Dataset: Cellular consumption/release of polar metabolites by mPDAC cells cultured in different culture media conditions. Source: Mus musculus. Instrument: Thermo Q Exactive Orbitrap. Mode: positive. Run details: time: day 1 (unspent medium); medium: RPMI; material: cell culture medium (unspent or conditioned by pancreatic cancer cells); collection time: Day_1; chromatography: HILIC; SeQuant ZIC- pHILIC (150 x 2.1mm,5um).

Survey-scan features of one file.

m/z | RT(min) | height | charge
328.140 | 4.28 | 1.8e5 | -
316.118 | 4.30 | 5.7e4 | -
246.134 | 4.30 | 4.0e4 | -
238.108 | 4.32 | 3.6e5 | -
124.040 | 4.32 | 6.6e4 | -
203.114 | 4.34 | 5.3e4 | -
239.150 | 4.34 | 4.9e4 | -
191.104 | 4.34 | 4.2e4 | -
232.191 | 4.34 | 4.1e4 | -
226.129 | 4.36 | 1.7e5 | -
245.125 | 4.36 | 1.0e5 | -
247.124 | 4.36 | 6.3e4 | -
226.149 | 4.36 | 4.8e4 | -
239.111 | 4.38 | 5.0e4 | -
209.102 | 4.40 | 1.6e5 | -
146.081 | 4.40 | 1.6e5 | -
77.070 | 4.40 | 8.4e4 | -
237.137 | 4.42 | 9.0e4 | -
104.067 | 4.44 | 4.0e4 | -
219.135 | 4.46 | 2.0e5 | -
281.202 | 4.48 | 1.2e5 | -
206.082 | 4.48 | 1.2e5 | -
283.136 | 4.48 | 1.1e5 | -
130.065 | 4.48 | 5.8e4 | -
277.135 | 4.48 | 4.5e4 | -
278.212 | 4.48 | 4.2e4 | -
281.123 | 4.50 | 5.8e4 | -
274.108 | 4.50 | 4.6e4 | -
378.072 | 4.50 | 4.0e4 | -
282.127 | 4.52 | 6.1e5 | -
163.098 | 4.52 | 7.9e4 | -
281.116 | 4.52 | 6.8e4 | -
205.074 | 4.52 | 5.7e4 | -
278.138 | 4.54 | 5.1e5 | -
268.105 | 4.54 | 1.1e5 | -
177.124 | 4.54 | 8.0e4 | -
70.780 | 4.54 | 7.4e4 | -
386.101 | 4.54 | 5.7e4 | -
145.067 | 4.54 | 5.5e4 | -
145.061 | 4.54 | 5.0e4 | -
638.226 | 4.54 | 4.3e4 | -
387.097 | 4.56 | 2.6e5 | -
283.140 | 4.56 | 1.6e5 | -
172.097 | 4.56 | 1.4e5 | -
328.131 | 4.56 | 1.4e5 | -
108.068 | 4.56 | 6.5e4 | -
198.135 | 4.56 | 5.4e4 | -
197.150 | 4.56 | 4.6e4 | -
323.175 | 4.58 | 9.2e4 | -
243.135 | 4.58 | 4.9e4 | -
210.113 | 4.58 | 4.7e4 | -
402.127 | 4.60 | 1.0e5 | -
146.093 | 4.60 | 4.6e4 | -
183.116 | 4.62 | 7.1e4 | -
330.203 | 4.62 | 4.2e4 | -
156.102 | 4.64 | 4.6e4 | -
178.108 | 4.66 | 2.0e5 | -
268.151 | 4.66 | 4.9e4 | -
224.092 | 4.70 | 1.2e5 | -
268.143 | 4.70 | 1.0e5 | -
250.140 | 4.70 | 1.0e5 | -
239.150 | 4.70 | 4.8e4 | -
166.090 | 4.74 | 3.1e5 | -
282.166 | 4.74 | 1.4e5 | -
104.067 | 4.74 | 5.0e4 | -
141.073 | 4.76 | 9.5e4 | -
326.127 | 4.78 | 4.7e4 | -
327.125 | 4.80 | 1.1e5 | -
141.066 | 4.80 | 5.1e4 | -
141.073 | 4.82 | 1.5e5 | -
164.121 | 4.82 | 8.5e4 | -
180.102 | 4.82 | 6.8e4 | -
119.100 | 4.82 | 5.2e4 | -
141.095 | 4.82 | 4.3e4 | -
212.085 | 4.82 | 4.0e4 | -
276.145 | 4.84 | 1.8e5 | -
324.126 | 4.84 | 1.7e5 | -
162.105 | 4.84 | 1.4e5 | -
182.106 | 4.84 | 1.2e5 | -
115.087 | 4.84 | 1.1e5 | -
142.086 | 4.84 | 8.7e4 | -
152.057 | 4.84 | 4.6e4 | -
136.062 | 4.86 | 3.4e5 | -
142.076 | 4.86 | 3.1e5 | -
196.066 | 4.86 | 4.3e4 | -
288.124 | 4.88 | 8.3e4 | -
141.084 | 4.92 | 9.8e4 | -
258.171 | 4.92 | 9.2e4 | -
244.141 | 4.96 | 4.9e4 | -
210.134 | 4.98 | 4.4e5 | -
120.104 | 4.98 | 2.5e5 | -
206.123 | 4.98 | 2.2e5 | -
134.027 | 4.98 | 8.2e4 | -
137.037 | 4.98 | 6.1e4 | -
156.139 | 4.98 | 4.9e4 | -
117.080 | 5.04 | 2.2e5 | -
89.090 | 5.04 | 1.6e5 | -
157.074 | 5.06 | 6.0e4 | -
586.859 | 5.06 | 5.5e4 | -
173.129 | 5.06 | 5.3e4 | -
122.097 | 5.06 | 4.7e4 | -
146.118 | 5.08 | 3.4e5 | -
211.138 | 5.08 | 1.3e5 | -
309.152 | 5.08 | 1.1e5 | -
217.119 | 5.08 | 6.2e4 | -
98.072 | 5.08 | 5.5e4 | -
256.175 | 5.08 | 5.0e4 | -
364.343 | 5.08 | 4.9e4 | -
238.156 | 5.08 | 4.0e4 | -
180.106 | 5.08 | 4.0e4 | -
128.954 | 5.10 | 3.3e5 | -
117.074 | 5.10 | 2.5e5 | -
135.067 | 5.10 | 1.2e5 | -
222.123 | 5.10 | 7.4e4 | -
261.160 | 5.10 | 5.6e4 | -
167.093 | 5.10 | 5.1e4 | -
144.928 | 5.10 | 5.1e4 | -
245.195 | 5.10 | 4.4e4 | -
154.087 | 5.10 | 4.1e4 | -
183.116 | 5.12 | 6.0e5 | -
117.089 | 5.12 | 4.6e5 | -
117.097 | 5.12 | 2.4e5 | -
172.093 | 5.12 | 1.1e5 | -
638.226 | 5.12 | 9.4e4 | -
243.104 | 5.12 | 8.5e4 | -
103.087 | 5.12 | 7.2e4 | -
144.066 | 5.12 | 7.1e4 | -
540.448 | 5.12 | 6.4e4 | -
444.895 | 5.12 | 6.1e4 | -
556.442 | 5.12 | 4.6e4 | -
177.128 | 5.12 | 4.5e4 | -
341.014 | 5.12 | 4.3e4 | -
227.140 | 5.12 | 4.3e4 | -
362.291 | 5.12 | 4.1e4 | -
285.182 | 5.12 | 4.0e4 | -
301.949 | 5.12 | 4.0e4 | -
89.090 | 5.14 | 3.1e5 | -
184.097 | 5.14 | 1.4e5 | -
234.160 | 5.14 | 1.0e5 | -
553.915 | 5.14 | 6.9e4 | -
163.076 | 5.14 | 5.5e4 | -
159.494 | 5.14 | 5.2e4 | -
753.792 | 5.14 | 4.7e4 | -
180.094 | 5.14 | 4.5e4 | -
107.608 | 5.14 | 4.2e4 | -
116.079 | 5.16 | 4.4e5 | -
139.067 | 5.16 | 3.7e5 | -
355.217 | 5.16 | 3.5e5 | 1
454.420 | 5.16 | 3.4e5 | 1
158.112 | 5.16 | 2.0e5 | -
336.196 | 5.16 | 1.8e5 | -
324.092 | 5.16 | 9.1e4 | -
165.105 | 5.16 | 7.0e4 | -
246.115 | 5.16 | 7.0e4 | -
208.109 | 5.16 | 5.9e4 | -
175.098 | 5.16 | 5.8e4 | -
169.098 | 5.16 | 5.6e4 | -
157.170 | 5.16 | 5.6e4 | -
231.153 | 5.16 | 4.2e4 | -
228.173 | 5.18 | 4.5e5 | -
166.090 | 5.18 | 3.0e5 | -
202.108 | 5.18 | 3.0e5 | -
228.145 | 5.18 | 2.6e5 | -
345.226 | 5.18 | 1.3e5 | -
230.145 | 5.18 | 1.1e5 | -
292.118 | 5.18 | 8.8e4 | -
111.056 | 5.18 | 8.4e4 | -
681.483 | 5.18 | 6.3e4 | -
380.338 | 5.18 | 6.2e4 | -
531.291 | 5.18 | 5.3e4 | -
193.128 | 5.18 | 5.0e4 | -
224.309 | 5.18 | 4.5e4 | -
600.850 | 5.18 | 4.5e4 | -
540.536 | 5.18 | 4.3e4 | -
117.098 | 5.20 | 2.2e5 | -
117.069 | 5.20 | 1.4e5 | -
117.077 | 5.20 | 9.2e4 | -
128.082 | 5.20 | 7.9e4 | -
255.145 | 5.20 | 7.6e4 | -
444.218 | 5.20 | 7.5e4 | -
130.061 | 5.20 | 6.3e4 | -
89.079 | 5.20 | 6.0e4 | -
232.156 | 5.20 | 4.5e4 | -
251.131 | 5.22 | 3.2e5 | -
134.060 | 5.22 | 1.1e5 | -
322.911 | 5.22 | 8.7e4 | -
502.405 | 5.22 | 4.6e4 | -
188.445 | 5.22 | 4.3e4 | -
117.057 | 5.22 | 4.1e4 | -
218.139 | 5.24 | 1.1e5 | -
199.170 | 5.24 | 7.7e4 | -
142.134 | 5.24 | 7.0e4 | -
311.315 | 5.24 | 5.0e4 | -
395.815 | 5.24 | 4.4e4 | -
361.174 | 5.26 | 3.3e5 | 1
177.069 | 5.26 | 2.1e5 | -
350.122 | 5.26 | 1.5e5 | -
291.133 | 5.26 | 5.1e4 | -
237.088 | 5.28 | 1.2e5 | -
147.081 | 5.28 | 8.0e4 | -
